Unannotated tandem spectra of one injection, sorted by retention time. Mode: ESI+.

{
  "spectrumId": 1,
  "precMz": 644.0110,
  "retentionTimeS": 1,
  "msms": {"397.078": 4.5, "465.141": 4.7, "602.017": 18.9, "619.962": 4.4, "644.008": 100.0}
}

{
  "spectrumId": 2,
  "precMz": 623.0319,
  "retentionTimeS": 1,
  "msms": {"393.970": 16.2, "413.977": 11.1, "415.972": 11.9, "455.987": 13.6, "475.993": 18.6, "477.989": 32.3, "540.007": 86.5, "541.009": 9.8, "558.016": 31.6, "623.031": 100.0}
}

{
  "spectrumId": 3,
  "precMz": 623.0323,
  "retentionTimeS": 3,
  "msms": {"393.971": 18.3, "413.976": 10.3, "415.972": 10.3, "455.987": 15.6, "475.993": 19.6, "477.988": 34.1, "540.005": 94.3, "541.007": 10.0, "558.016": 27.8, "623.031": 100.0}
}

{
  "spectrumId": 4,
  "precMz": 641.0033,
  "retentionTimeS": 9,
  "msms": {"538.002": 13.6, "539.999": 13.3, "583.003": 18.7, "602.023": 100.0, "604.021": 15.0}
}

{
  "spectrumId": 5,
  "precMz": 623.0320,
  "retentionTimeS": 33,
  "msms": {"393.971": 17.9, "413.975": 11.5, "415.973": 12.6, "455.987": 17.4, "475.993": 18.7, "477.990": 33.9, "540.006": 93.8, "541.008": 11.0, "558.018": 28.5, "623.032": 100.0}
}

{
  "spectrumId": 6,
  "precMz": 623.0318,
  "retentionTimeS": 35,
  "msms": {"393.971": 19.7, "413.976": 12.5, "415.973": 14.8, "455.987": 16.9, "475.994": 17.9, "477.989": 32.9, "540.006": 95.8, "541.010": 9.7, "558.016": 31.9, "623.032": 100.0}
}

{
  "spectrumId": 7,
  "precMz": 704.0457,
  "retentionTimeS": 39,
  "msms": {"287.951": 6.0, "540.009": 5.9, "602.024": 26.5, "630.961": 5.1, "644.013": 100.0, "645.012": 18.4, "646.024": 4.9, "685.982": 8.2}
}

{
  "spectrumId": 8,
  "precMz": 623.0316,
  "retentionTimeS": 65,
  "msms": {"393.970": 17.6, "413.977": 12.3, "415.973": 12.2, "455.987": 18.1, "475.994": 19.8, "477.990": 37.1, "540.006": 93.9, "541.007": 9.6, "558.016": 29.7, "623.032": 100.0}
}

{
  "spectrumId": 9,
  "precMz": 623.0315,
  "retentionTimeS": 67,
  "msms": {"393.970": 16.0, "413.978": 14.1, "415.972": 12.8, "455.988": 16.1, "475.994": 18.1, "477.989": 32.4, "540.006": 93.4, "541.010": 11.3, "558.017": 29.5, "623.032": 100.0}
}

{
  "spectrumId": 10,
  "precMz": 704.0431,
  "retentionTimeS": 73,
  "msms": {"97.990": 6.0, "582.026": 7.0, "602.020": 12.2, "622.014": 6.9, "630.618": 5.0, "644.009": 100.0, "645.014": 21.9, "647.028": 5.0, "685.978": 11.1}
}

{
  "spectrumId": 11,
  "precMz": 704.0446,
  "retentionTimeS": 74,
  "msms": {"140.068": 4.2, "602.030": 7.8, "622.042": 7.0, "644.008": 100.0, "645.014": 14.4}
}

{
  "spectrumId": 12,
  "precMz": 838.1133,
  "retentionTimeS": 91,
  "msms": {"144.082": 25.7, "173.107": 3.6, "215.051": 3.3, "217.097": 28.9, "218.110": 8.8, "602.036": 4.3, "622.030": 100.0, "623.027": 13.0, "640.976": 3.3, "798.971": 4.7}
}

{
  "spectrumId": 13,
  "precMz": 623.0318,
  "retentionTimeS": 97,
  "msms": {"393.971": 19.5, "413.977": 12.2, "415.971": 13.2, "455.987": 17.1, "475.994": 19.6, "477.989": 33.3, "540.006": 95.7, "541.008": 12.2, "558.016": 33.3, "623.032": 100.0}
}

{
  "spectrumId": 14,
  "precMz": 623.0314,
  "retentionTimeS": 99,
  "msms": {"393.970": 20.5, "413.977": 12.4, "415.974": 13.1, "455.987": 17.5, "475.994": 20.3, "477.989": 36.5, "540.006": 99.5, "541.010": 11.8, "558.017": 31.6, "623.032": 100.0}
}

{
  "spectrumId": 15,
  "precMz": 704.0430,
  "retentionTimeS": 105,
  "msms": {"97.103": 4.6, "279.999": 4.6, "430.964": 4.0, "518.008": 3.9, "580.017": 3.9, "602.019": 23.7, "644.012": 100.0, "645.018": 17.9, "646.018": 6.5, "685.955": 5.8}
}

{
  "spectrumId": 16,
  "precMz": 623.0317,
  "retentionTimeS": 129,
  "msms": {"331.954": 11.3, "393.970": 18.9, "413.976": 12.3, "415.973": 11.0, "455.987": 16.9, "475.994": 20.6, "477.989": 35.7, "540.005": 91.9, "558.016": 31.2, "623.032": 100.0}
}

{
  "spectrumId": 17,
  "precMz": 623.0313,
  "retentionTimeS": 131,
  "msms": {"393.970": 17.9, "413.976": 11.6, "415.972": 12.4, "455.987": 16.2, "475.994": 17.8, "477.989": 35.4, "540.006": 96.5, "541.010": 10.7, "558.016": 29.0, "623.032": 100.0}
}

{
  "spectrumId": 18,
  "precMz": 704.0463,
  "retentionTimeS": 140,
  "msms": {"319.959": 5.1, "602.012": 8.4, "622.051": 10.1, "644.011": 100.0, "645.007": 12.6, "685.971": 5.6}
}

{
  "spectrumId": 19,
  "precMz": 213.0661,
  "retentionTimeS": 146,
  "msms": {"105.958": 4.9, "140.050": 10.4, "167.065": 8.7, "168.062": 8.5, "168.947": 8.7, "176.974": 5.4, "185.070": 100.0, "186.073": 21.5, "206.937": 7.8}
}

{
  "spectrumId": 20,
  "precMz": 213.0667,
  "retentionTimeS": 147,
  "msms": {"100.986": 7.0, "112.079": 5.8, "140.047": 11.5, "149.940": 12.1, "167.064": 17.6, "167.949": 6.6, "168.065": 5.5, "185.070": 100.0, "186.075": 18.9, "187.922": 5.9}
}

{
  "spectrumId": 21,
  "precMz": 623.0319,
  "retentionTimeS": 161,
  "msms": {"393.971": 19.4, "413.976": 13.5, "415.971": 13.8, "455.986": 18.0, "475.993": 19.7, "477.988": 35.2, "540.006": 90.8, "541.009": 11.5, "558.015": 32.4, "623.031": 100.0}
}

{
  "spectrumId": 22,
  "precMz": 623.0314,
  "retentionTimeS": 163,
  "msms": {"393.971": 19.9, "413.977": 11.4, "415.974": 10.5, "455.987": 15.2, "475.994": 19.4, "477.989": 33.2, "540.006": 94.0, "541.008": 10.1, "558.017": 30.1, "623.032": 100.0}
}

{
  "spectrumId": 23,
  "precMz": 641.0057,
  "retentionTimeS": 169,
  "msms": {"224.103": 8.2, "548.044": 10.5, "602.021": 100.0, "604.037": 13.3, "622.027": 12.3}
}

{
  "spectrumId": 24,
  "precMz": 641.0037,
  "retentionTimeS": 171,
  "msms": {"317.495": 11.5, "320.482": 12.5, "393.973": 10.7, "602.024": 100.0, "603.036": 23.8}
}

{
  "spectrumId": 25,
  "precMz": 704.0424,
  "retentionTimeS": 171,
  "msms": {"186.076": 5.9, "256.081": 5.6, "418.010": 6.2, "602.016": 9.2, "622.029": 9.8, "644.016": 100.0, "645.020": 19.1, "646.021": 9.2}
}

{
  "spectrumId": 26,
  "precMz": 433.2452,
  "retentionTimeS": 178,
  "msms": {"111.071": 7.2, "116.072": 40.3, "120.082": 23.3, "123.079": 6.0, "173.056": 6.2, "173.093": 100.0, "205.098": 12.9, "233.164": 8.5, "330.193": 8.9, "409.192": 6.5}
}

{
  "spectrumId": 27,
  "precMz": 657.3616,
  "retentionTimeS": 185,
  "msms": {"120.085": 8.1, "185.093": 12.8, "203.102": 17.3, "233.166": 14.6, "261.165": 7.7, "282.145": 17.9, "300.153": 25.2, "397.207": 100.0, "398.207": 20.2, "622.019": 7.2}
}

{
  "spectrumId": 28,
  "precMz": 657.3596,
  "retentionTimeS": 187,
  "msms": {"120.078": 10.5, "185.092": 17.2, "186.095": 9.5, "203.092": 8.7, "261.160": 20.3, "282.143": 14.8, "300.154": 23.8, "397.210": 100.0, "398.208": 31.8, "399.211": 11.4}
}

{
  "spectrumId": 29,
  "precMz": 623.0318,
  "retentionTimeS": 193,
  "msms": {"393.969": 19.1, "413.976": 13.5, "415.973": 13.1, "455.987": 16.1, "475.994": 21.8, "477.989": 33.1, "540.006": 94.5, "541.008": 10.7, "558.016": 31.5, "623.032": 100.0}
}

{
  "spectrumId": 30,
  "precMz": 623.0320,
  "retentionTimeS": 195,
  "msms": {"331.953": 10.7, "393.970": 17.9, "413.976": 12.9, "415.973": 11.0, "455.986": 18.6, "475.993": 20.3, "477.989": 37.1, "540.005": 100.0, "558.016": 31.0, "623.032": 96.8}
}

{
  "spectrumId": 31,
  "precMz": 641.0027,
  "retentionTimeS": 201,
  "msms": {"497.106": 13.8, "515.859": 17.9, "518.018": 12.9, "582.013": 20.2, "582.086": 13.6, "597.523": 14.0, "602.022": 100.0, "603.020": 32.6, "622.021": 15.3, "640.997": 25.8}
}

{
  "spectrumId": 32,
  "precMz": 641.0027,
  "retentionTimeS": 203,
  "msms": {"102.054": 18.7, "337.130": 14.1, "380.126": 14.9, "495.358": 14.9, "517.993": 20.5, "570.036": 14.9, "602.025": 100.0, "603.019": 14.7, "622.026": 20.3}
}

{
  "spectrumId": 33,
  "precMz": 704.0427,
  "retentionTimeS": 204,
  "msms": {"602.022": 10.7, "622.030": 7.1, "644.012": 100.0, "645.019": 16.2, "646.021": 4.2}
}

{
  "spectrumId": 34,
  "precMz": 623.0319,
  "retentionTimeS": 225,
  "msms": {"393.969": 21.4, "413.976": 10.9, "415.973": 12.4, "455.986": 18.3, "475.993": 21.8, "477.990": 37.2, "540.006": 96.3, "541.008": 10.8, "558.016": 29.9, "623.032": 100.0}
}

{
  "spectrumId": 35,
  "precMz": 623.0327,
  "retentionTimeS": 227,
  "msms": {"393.970": 17.0, "413.977": 12.4, "415.973": 12.0, "455.988": 18.7, "475.994": 19.6, "477.990": 36.8, "540.006": 91.0, "541.008": 10.7, "558.017": 31.2, "623.032": 100.0}
}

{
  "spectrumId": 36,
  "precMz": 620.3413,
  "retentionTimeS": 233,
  "msms": {"331.955": 12.9, "393.970": 19.5, "413.977": 13.2, "415.973": 12.6, "455.988": 17.7, "475.992": 20.7, "477.989": 35.0, "540.006": 100.0, "541.010": 9.5, "558.018": 34.2}
}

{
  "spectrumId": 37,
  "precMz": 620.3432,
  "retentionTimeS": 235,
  "msms": {"331.955": 10.3, "393.971": 19.3, "413.977": 11.8, "415.972": 12.9, "455.987": 17.6, "475.994": 21.7, "477.990": 34.3, "540.007": 100.0, "541.009": 9.2, "558.018": 31.6}
}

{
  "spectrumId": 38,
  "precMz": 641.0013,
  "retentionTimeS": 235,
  "msms": {"310.998": 20.3, "406.885": 14.6, "449.168": 14.2, "602.018": 100.0, "622.030": 18.6}
}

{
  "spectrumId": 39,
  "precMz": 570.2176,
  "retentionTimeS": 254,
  "msms": {"471.315": 9.4, "514.161": 9.2, "514.194": 13.4, "516.184": 100.0, "517.189": 37.1, "534.193": 43.0, "535.206": 12.5, "552.207": 17.5, "554.227": 6.9, "570.216": 38.0}
}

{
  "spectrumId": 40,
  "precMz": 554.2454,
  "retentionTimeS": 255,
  "msms": {"148.004": 11.8, "253.196": 7.2, "298.072": 6.3, "471.312": 6.8, "475.328": 13.0, "484.265": 6.5, "518.222": 13.6, "520.285": 7.6, "536.230": 23.7, "554.245": 100.0}
}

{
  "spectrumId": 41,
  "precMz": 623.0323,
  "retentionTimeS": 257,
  "msms": {"393.970": 19.1, "413.978": 11.0, "415.973": 10.6, "455.986": 17.3, "475.992": 19.6, "477.989": 35.6, "540.006": 93.0, "541.008": 10.9, "558.017": 28.2, "623.032": 100.0}
}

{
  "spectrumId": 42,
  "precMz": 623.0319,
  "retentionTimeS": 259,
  "msms": {"393.971": 17.5, "413.976": 11.5, "415.972": 12.2, "455.988": 17.1, "475.993": 18.5, "477.989": 35.6, "540.006": 93.4, "541.008": 10.5, "558.017": 30.6, "623.032": 100.0}
}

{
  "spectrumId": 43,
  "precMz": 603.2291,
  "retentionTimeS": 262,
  "msms": {"158.097": 24.1, "419.203": 37.3, "439.233": 23.1, "469.238": 100.0, "470.249": 52.2, "504.235": 22.1, "549.188": 25.6, "567.209": 38.3, "585.215": 27.6, "603.228": 98.5}
}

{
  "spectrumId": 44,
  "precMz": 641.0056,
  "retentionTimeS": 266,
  "msms": {"115.091": 12.1, "123.040": 12.8, "200.901": 12.6, "464.144": 16.0, "602.020": 100.0, "641.008": 12.6}
}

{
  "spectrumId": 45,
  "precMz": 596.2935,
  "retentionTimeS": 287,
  "msms": {"135.077": 5.7, "148.004": 6.0, "149.943": 5.8, "294.025": 6.8, "536.263": 5.5, "576.253": 6.5, "578.291": 13.0, "579.285": 7.1, "596.288": 100.0}
}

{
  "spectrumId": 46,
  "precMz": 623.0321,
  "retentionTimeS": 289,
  "msms": {"393.970": 21.2, "413.976": 17.3, "415.973": 13.4, "455.988": 19.9, "475.995": 24.1, "477.990": 39.0, "540.006": 100.0, "541.010": 11.9, "558.016": 37.4, "623.032": 99.1}
}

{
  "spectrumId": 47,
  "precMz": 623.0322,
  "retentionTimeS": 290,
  "msms": {"393.972": 21.3, "413.977": 13.0, "415.972": 11.9, "455.987": 17.9, "475.993": 23.4, "477.989": 36.4, "540.006": 97.9, "541.011": 10.5, "558.016": 29.3, "623.032": 100.0}
}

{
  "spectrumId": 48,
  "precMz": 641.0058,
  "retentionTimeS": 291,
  "msms": {"131.071": 20.4, "177.115": 25.5, "201.026": 21.3, "211.075": 21.0, "253.145": 21.3, "315.024": 21.8, "540.033": 27.2, "602.026": 100.0, "638.382": 20.7, "641.003": 30.3}
}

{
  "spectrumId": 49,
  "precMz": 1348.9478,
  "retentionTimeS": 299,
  "msms": {"414.300": 57.2, "415.302": 15.8, "432.310": 100.0, "433.313": 29.2, "434.317": 3.6, "450.321": 68.9, "451.324": 17.7, "452.326": 3.1, "899.634": 14.5, "900.635": 9.8}
}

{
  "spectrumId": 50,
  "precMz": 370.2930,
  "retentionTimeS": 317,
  "msms": {"103.084": 5.5, "136.119": 5.3, "144.104": 8.0, "161.140": 5.6, "209.191": 5.4, "268.263": 100.0, "268.892": 5.8, "269.268": 9.7, "271.936": 5.0, "370.296": 25.1}
}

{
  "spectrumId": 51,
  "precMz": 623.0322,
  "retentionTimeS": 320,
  "msms": {"393.970": 22.2, "413.976": 12.8, "415.972": 13.4, "455.986": 18.9, "475.993": 20.3, "477.989": 38.4, "540.006": 100.0, "541.009": 12.4, "558.015": 36.2, "623.032": 93.3}
}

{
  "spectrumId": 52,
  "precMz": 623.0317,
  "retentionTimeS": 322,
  "msms": {"331.954": 11.9, "393.971": 20.0, "413.976": 12.9, "415.973": 13.0, "455.987": 20.5, "475.993": 20.6, "477.989": 37.0, "540.006": 100.0, "558.017": 32.2, "623.031": 93.8}
}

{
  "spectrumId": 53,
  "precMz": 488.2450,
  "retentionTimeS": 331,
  "msms": {"407.167": 16.4, "409.184": 22.8, "410.186": 16.8, "411.197": 100.0, "412.200": 67.2, "427.198": 15.2, "429.206": 95.3, "430.207": 24.7, "447.221": 35.1, "465.227": 13.6}
}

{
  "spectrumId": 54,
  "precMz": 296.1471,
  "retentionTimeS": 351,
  "msms": {"184.073": 22.9, "214.939": 21.3, "221.117": 13.3, "237.990": 21.7, "240.096": 9.1, "240.957": 10.6, "252.954": 20.6, "256.003": 100.0, "270.970": 15.3, "274.016": 34.8}
}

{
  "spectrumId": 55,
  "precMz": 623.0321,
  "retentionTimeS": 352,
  "msms": {"393.971": 21.6, "413.976": 14.5, "415.973": 13.2, "455.989": 18.2, "475.994": 21.5, "477.990": 40.1, "540.006": 100.0, "541.009": 12.1, "558.018": 30.9, "623.031": 98.7}
}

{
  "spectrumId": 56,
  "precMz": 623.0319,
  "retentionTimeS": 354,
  "msms": {"393.970": 20.1, "413.977": 12.8, "415.972": 12.6, "455.985": 19.0, "475.993": 22.8, "477.990": 39.2, "540.006": 100.0, "541.008": 12.6, "558.015": 33.1, "623.032": 98.4}
}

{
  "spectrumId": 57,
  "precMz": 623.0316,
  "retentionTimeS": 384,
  "msms": {"393.969": 23.0, "413.976": 16.2, "415.973": 13.7, "455.989": 21.5, "475.992": 26.1, "477.989": 39.8, "540.006": 98.7, "541.008": 12.2, "558.016": 37.5, "623.031": 100.0}
}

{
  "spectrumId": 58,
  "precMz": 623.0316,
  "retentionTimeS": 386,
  "msms": {"393.970": 18.4, "413.978": 13.1, "415.973": 11.4, "455.986": 16.8, "475.994": 20.3, "477.989": 37.7, "540.006": 94.6, "541.008": 11.9, "558.016": 32.1, "623.032": 100.0}
}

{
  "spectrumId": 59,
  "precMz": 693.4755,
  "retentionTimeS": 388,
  "msms": {"184.073": 17.5, "357.034": 2.4, "540.010": 6.7, "541.009": 2.1, "602.022": 4.7, "603.019": 2.1, "622.024": 4.0, "693.472": 100.0}
}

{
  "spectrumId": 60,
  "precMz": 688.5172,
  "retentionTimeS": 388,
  "msms": {"133.086": 17.5, "177.114": 11.9, "184.073": 100.0, "185.078": 13.5, "221.149": 10.1, "503.303": 7.3, "540.005": 20.8, "541.007": 6.8, "582.015": 5.7, "602.025": 28.2}
}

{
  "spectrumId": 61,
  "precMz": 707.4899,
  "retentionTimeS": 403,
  "msms": {"133.085": 1.3, "158.041": 0.8, "161.131": 0.8, "184.073": 11.2, "185.074": 2.0, "283.184": 0.8, "446.951": 0.8, "504.303": 0.8, "644.004": 1.0, "707.490": 100.0}
}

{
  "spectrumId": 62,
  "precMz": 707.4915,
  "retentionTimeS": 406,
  "msms": {"111.117": 2.0, "131.068": 2.4, "133.085": 2.8, "135.090": 1.6, "177.109": 2.4, "184.076": 11.0, "185.073": 3.0, "225.152": 1.6, "622.016": 1.5, "707.490": 100.0}
}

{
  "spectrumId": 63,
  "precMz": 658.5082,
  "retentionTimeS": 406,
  "msms": {"133.086": 100.0, "157.001": 6.9, "177.109": 36.0, "195.127": 8.7, "221.135": 10.4, "315.230": 6.2, "415.253": 12.3, "459.278": 41.8, "622.030": 7.8, "658.505": 7.5}
}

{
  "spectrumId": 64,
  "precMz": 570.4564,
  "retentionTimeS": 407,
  "msms": {"133.086": 100.0, "134.091": 6.8, "177.114": 29.9, "178.118": 8.8, "221.144": 8.2, "265.168": 5.2, "283.174": 8.7, "327.203": 6.6, "371.227": 40.9, "531.260": 12.3}
}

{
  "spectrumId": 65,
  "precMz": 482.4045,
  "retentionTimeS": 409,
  "msms": {"114.950": 5.0, "133.086": 98.9, "134.088": 25.1, "151.095": 8.8, "177.113": 44.6, "178.120": 10.3, "195.122": 14.2, "239.145": 23.8, "283.176": 100.0, "284.181": 20.4}
}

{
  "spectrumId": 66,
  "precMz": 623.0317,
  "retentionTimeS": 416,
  "msms": {"331.954": 12.1, "393.971": 19.8, "413.976": 13.8, "415.974": 13.4, "455.987": 17.4, "475.993": 21.3, "477.988": 38.8, "540.005": 100.0, "558.016": 33.0, "623.031": 97.6}
}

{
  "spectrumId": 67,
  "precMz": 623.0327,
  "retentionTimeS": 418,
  "msms": {"393.970": 19.9, "413.976": 15.6, "415.973": 15.1, "455.987": 20.9, "475.994": 23.7, "477.989": 39.1, "540.006": 100.0, "541.010": 12.7, "558.018": 30.2, "623.032": 96.3}
}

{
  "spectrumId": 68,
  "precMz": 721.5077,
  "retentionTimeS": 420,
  "msms": {"133.086": 3.3, "184.069": 3.7, "200.147": 2.7, "242.954": 2.3, "247.085": 2.6, "289.106": 3.8, "437.209": 2.5, "578.578": 2.4, "721.508": 100.0}
}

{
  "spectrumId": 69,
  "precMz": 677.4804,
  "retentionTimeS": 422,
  "msms": {"184.072": 26.1, "185.074": 2.4, "186.078": 1.2, "379.121": 1.9, "423.142": 1.6, "440.232": 1.0, "677.478": 100.0}
}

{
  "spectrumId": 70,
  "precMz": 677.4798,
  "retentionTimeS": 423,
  "msms": {"95.084": 1.3, "134.083": 1.8, "146.979": 1.3, "184.012": 1.3, "184.072": 35.2, "185.072": 2.4, "201.024": 1.3, "347.186": 1.2, "508.882": 1.1, "677.481": 100.0}
}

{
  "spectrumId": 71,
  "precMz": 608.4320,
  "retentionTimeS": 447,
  "msms": {"309.165": 7.5, "310.161": 5.4, "311.165": 17.8, "312.170": 7.9, "325.163": 5.6, "327.161": 27.1, "329.175": 51.3, "347.188": 100.0, "348.186": 16.7, "365.196": 24.7}
}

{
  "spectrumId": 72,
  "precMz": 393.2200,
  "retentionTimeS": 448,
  "msms": {"174.989": 11.4, "307.135": 18.9, "309.149": 15.8, "311.165": 22.3, "325.148": 25.8, "327.160": 73.4, "328.164": 16.9, "329.178": 37.1, "347.188": 100.0, "365.197": 40.0}
}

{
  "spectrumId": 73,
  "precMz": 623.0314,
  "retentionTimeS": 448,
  "msms": {"393.971": 22.6, "413.977": 14.6, "415.973": 12.7, "455.987": 18.1, "475.993": 20.0, "477.989": 36.9, "540.006": 100.0, "541.009": 11.6, "558.016": 33.9, "623.032": 91.6}
}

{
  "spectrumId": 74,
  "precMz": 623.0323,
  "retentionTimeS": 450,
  "msms": {"393.970": 22.7, "413.978": 16.3, "415.972": 14.0, "455.987": 19.4, "475.993": 23.9, "477.991": 37.2, "540.006": 100.0, "541.009": 13.6, "558.016": 30.6, "623.032": 97.7}
}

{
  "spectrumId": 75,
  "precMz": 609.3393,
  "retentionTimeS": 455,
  "msms": {"259.127": 3.9, "280.158": 3.9, "376.987": 4.2, "609.339": 100.0}
}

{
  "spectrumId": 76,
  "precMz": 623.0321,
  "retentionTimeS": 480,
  "msms": {"331.954": 11.9, "393.970": 20.7, "413.976": 13.9, "415.972": 15.8, "455.987": 16.2, "475.996": 21.9, "477.989": 35.8, "540.007": 97.6, "558.017": 31.4, "623.032": 100.0}
}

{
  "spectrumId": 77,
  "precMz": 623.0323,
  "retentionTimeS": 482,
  "msms": {"393.971": 21.8, "413.977": 11.5, "415.971": 15.7, "455.986": 18.7, "475.993": 20.0, "477.988": 37.7, "540.007": 100.0, "541.008": 13.4, "558.017": 30.4, "623.033": 91.0}
}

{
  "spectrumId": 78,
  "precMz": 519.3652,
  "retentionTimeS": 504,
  "msms": {"184.074": 3.4, "225.111": 100.0, "226.115": 13.8, "253.048": 2.6, "265.196": 2.6, "281.295": 2.5, "317.236": 4.0, "350.237": 2.8, "516.446": 2.6}
}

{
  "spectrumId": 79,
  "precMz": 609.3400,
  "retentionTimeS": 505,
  "msms": {"194.107": 3.4, "218.132": 3.2, "296.347": 2.5, "297.246": 2.9, "304.151": 4.2, "305.167": 2.8, "315.131": 2.9, "322.148": 2.7, "353.112": 2.6, "609.338": 100.0}
}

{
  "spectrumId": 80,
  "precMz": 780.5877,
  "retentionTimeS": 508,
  "msms": {"146.981": 11.7, "184.074": 100.0, "294.311": 6.7, "307.300": 6.6, "389.304": 40.3, "390.312": 19.8, "392.299": 11.6, "577.510": 5.2, "600.530": 6.2, "723.490": 8.0}
}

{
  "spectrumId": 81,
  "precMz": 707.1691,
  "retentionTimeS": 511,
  "msms": {"223.065": 16.8, "285.013": 18.1, "299.063": 10.2, "300.059": 10.1, "301.058": 15.3, "355.072": 16.1, "357.062": 17.2, "360.029": 10.4, "361.025": 12.3, "707.167": 100.0}
}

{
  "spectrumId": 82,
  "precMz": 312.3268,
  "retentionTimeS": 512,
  "msms": {"155.061": 5.5, "245.228": 5.4, "268.266": 5.4, "312.325": 100.0}
}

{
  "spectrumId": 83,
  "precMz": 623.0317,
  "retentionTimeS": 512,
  "msms": {"393.969": 20.5, "413.978": 13.3, "415.973": 14.5, "455.987": 20.8, "475.994": 20.2, "477.989": 38.8, "540.007": 100.0, "541.009": 11.1, "558.016": 34.8, "623.032": 96.8}
}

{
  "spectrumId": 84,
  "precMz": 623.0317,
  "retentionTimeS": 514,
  "msms": {"393.970": 23.0, "413.975": 14.1, "415.972": 13.5, "455.989": 18.0, "475.994": 24.5, "477.988": 41.0, "540.006": 100.0, "541.009": 13.0, "558.017": 36.5, "623.032": 95.7}
}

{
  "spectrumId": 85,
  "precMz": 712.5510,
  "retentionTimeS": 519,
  "msms": {"158.082": 22.5, "175.107": 7.8, "175.149": 17.7, "189.162": 10.0, "201.165": 35.4, "215.181": 20.5, "321.261": 23.2, "339.269": 40.7, "414.299": 100.0, "415.301": 29.3}
}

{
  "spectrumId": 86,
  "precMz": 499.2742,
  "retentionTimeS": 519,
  "msms": {"264.267": 6.2, "299.261": 5.5, "304.967": 7.3, "345.220": 6.6, "434.186": 5.5, "499.272": 100.0}
}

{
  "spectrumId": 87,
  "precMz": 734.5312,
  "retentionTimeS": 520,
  "msms": {"184.074": 82.7, "199.162": 5.3, "284.158": 4.7, "436.288": 8.3, "454.296": 100.0, "455.291": 17.7, "456.302": 5.4, "731.567": 5.0, "732.546": 5.4, "734.530": 76.0}
}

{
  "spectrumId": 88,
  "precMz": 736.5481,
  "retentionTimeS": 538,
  "msms": {"124.998": 8.2, "184.073": 38.6, "325.136": 5.8, "367.348": 5.1, "436.281": 10.2, "454.293": 100.0, "455.297": 36.6, "456.314": 6.5, "733.523": 11.6, "736.556": 65.3}
}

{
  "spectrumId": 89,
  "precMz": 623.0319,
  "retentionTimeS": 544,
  "msms": {"331.954": 11.1, "393.970": 20.7, "413.976": 12.5, "415.974": 11.7, "455.988": 18.3, "475.996": 19.8, "477.989": 38.7, "540.007": 94.5, "558.017": 33.1, "623.033": 100.0}
}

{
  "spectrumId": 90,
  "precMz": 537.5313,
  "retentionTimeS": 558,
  "msms": {"252.265": 6.2, "253.041": 3.5, "264.268": 100.0, "265.272": 20.6, "281.295": 8.7, "282.278": 97.4, "283.278": 6.9, "299.309": 12.6, "300.315": 3.4, "502.499": 3.9}
}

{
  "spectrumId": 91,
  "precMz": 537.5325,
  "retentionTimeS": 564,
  "msms": {"252.268": 3.1, "253.039": 5.0, "264.270": 25.1, "265.273": 5.0, "281.292": 22.4, "282.279": 100.0, "283.282": 18.6, "284.282": 5.5, "296.098": 2.9, "299.306": 26.4}
}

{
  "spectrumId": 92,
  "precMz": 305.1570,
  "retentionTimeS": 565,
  "msms": {"150.096": 4.3, "268.292": 4.6, "271.965": 4.4, "303.180": 6.6, "305.159": 100.0}
}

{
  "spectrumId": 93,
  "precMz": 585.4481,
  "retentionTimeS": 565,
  "msms": {"151.078": 2.8, "177.131": 7.3, "280.264": 3.5, "283.274": 3.9, "308.292": 4.8, "310.317": 3.8, "455.989": 4.8, "558.015": 13.8, "583.487": 8.8, "585.450": 100.0}
}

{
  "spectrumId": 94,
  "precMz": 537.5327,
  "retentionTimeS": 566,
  "msms": {"109.104": 3.4, "171.014": 3.9, "252.268": 4.7, "264.266": 21.1, "281.295": 15.5, "282.280": 100.0, "283.285": 28.1, "299.306": 14.8, "300.304": 4.9, "363.167": 3.3}
}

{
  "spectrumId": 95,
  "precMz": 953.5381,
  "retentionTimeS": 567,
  "msms": {"149.060": 18.4, "163.113": 24.0, "471.240": 11.2, "563.229": 100.0, "564.230": 31.2, "619.287": 44.9, "620.305": 21.7, "675.350": 36.5, "676.363": 20.2, "731.417": 36.5}
}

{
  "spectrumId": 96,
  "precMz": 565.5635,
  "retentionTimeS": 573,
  "msms": {"209.118": 21.4, "237.111": 17.6, "281.296": 14.4, "282.277": 77.6, "283.285": 15.0, "299.308": 20.4, "310.308": 100.0, "311.312": 16.6, "327.334": 32.2, "563.370": 11.2}
}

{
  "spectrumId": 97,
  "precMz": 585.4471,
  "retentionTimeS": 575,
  "msms": {"163.078": 5.5, "177.122": 6.9, "223.084": 5.5, "283.274": 5.2, "331.220": 6.3, "476.006": 9.0, "529.381": 12.2, "558.024": 15.8, "583.307": 5.8, "585.447": 100.0}
}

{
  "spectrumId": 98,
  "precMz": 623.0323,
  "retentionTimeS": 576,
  "msms": {"393.970": 22.8, "413.975": 13.7, "415.972": 15.2, "455.987": 20.6, "475.993": 20.3, "477.990": 40.2, "540.006": 100.0, "541.008": 10.9, "558.017": 32.0, "623.031": 97.0}
}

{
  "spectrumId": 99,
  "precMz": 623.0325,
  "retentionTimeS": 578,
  "msms": {"331.956": 11.5, "393.970": 17.1, "413.976": 12.7, "415.972": 12.5, "455.987": 18.7, "475.993": 20.0, "477.988": 31.8, "540.005": 100.0, "558.016": 31.4, "623.031": 99.5}
}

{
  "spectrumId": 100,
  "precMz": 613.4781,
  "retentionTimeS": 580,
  "msms": {"285.005": 15.8, "299.059": 16.3, "304.023": 10.3, "331.224": 72.3, "333.236": 26.1, "355.067": 18.8, "356.065": 12.5, "419.998": 14.1, "611.523": 100.0, "613.476": 70.4}
}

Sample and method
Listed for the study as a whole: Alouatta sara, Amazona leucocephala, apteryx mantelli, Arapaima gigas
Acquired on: maXis
Material: gall bladder
Extract: methanol (100%)
Order: columbiformes
Method: positive ESI, C18, maXis qTOF
Study: BileAcid - AnimalExtracts 88 positive
